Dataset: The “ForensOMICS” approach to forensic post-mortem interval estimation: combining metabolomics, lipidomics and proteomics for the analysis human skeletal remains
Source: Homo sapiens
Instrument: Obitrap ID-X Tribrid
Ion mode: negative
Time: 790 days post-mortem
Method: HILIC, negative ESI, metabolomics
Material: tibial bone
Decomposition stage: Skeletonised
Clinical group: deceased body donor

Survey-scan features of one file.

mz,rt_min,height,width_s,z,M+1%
463.342,2.09,2.3e4,6,-,-
442.148,2.09,2.3e4,8,-,-
648.970,2.09,2.2e4,5,-,-
764.576,2.09,2.2e4,9,-,-
425.203,2.10,1.0e5,11,-,-
841.468,2.10,1.0e5,6,1,52
1105.757,2.10,9.5e4,5,1,82
637.481,2.10,9.5e4,9,-,-
751.462,2.10,9.0e4,8,1,37
657.528,2.10,8.8e4,9,-,-
912.657,2.10,8.7e4,7,1,66
570.450,2.10,7.8e4,5,1,38
919.484,2.10,7.0e4,4,1,40
452.222,2.10,7.0e4,8,1,31
889.474,2.10,6.9e4,6,1,61
441.188,2.10,6.7e4,11,1,34
487.195,2.10,6.6e4,11,-,-
363.219,2.10,6.0e4,5,-,-
481.223,2.10,5.9e4,9,1,49
573.348,2.10,5.7e4,7,-,-
563.319,2.10,5.7e4,4,-,-
590.339,2.10,5.1e4,6,-,-
397.167,2.10,5.1e4,6,-,-
681.461,2.10,5.1e4,8,-,-
493.307,2.10,4.9e4,8,1,36
832.425,2.10,4.8e4,8,-,-
703.444,2.10,4.6e4,5,-,-
794.538,2.10,4.5e4,5,-,-
893.506,2.10,4.1e4,7,1,89
937.736,2.10,3.9e4,6,-,-
557.263,2.10,3.8e4,4,-,-
647.523,2.10,3.7e4,8,-,-
507.330,2.10,3.6e4,6,-,-
433.294,2.10,3.5e4,9,-,-
723.531,2.10,3.5e4,2,-,-
1173.744,2.10,3.5e4,5,-,-
379.241,2.10,3.3e4,4,-,-
818.494,2.10,3.0e4,6,-,-
667.497,2.10,2.4e4,5,-,-
431.315,2.10,2.2e4,13,-,-
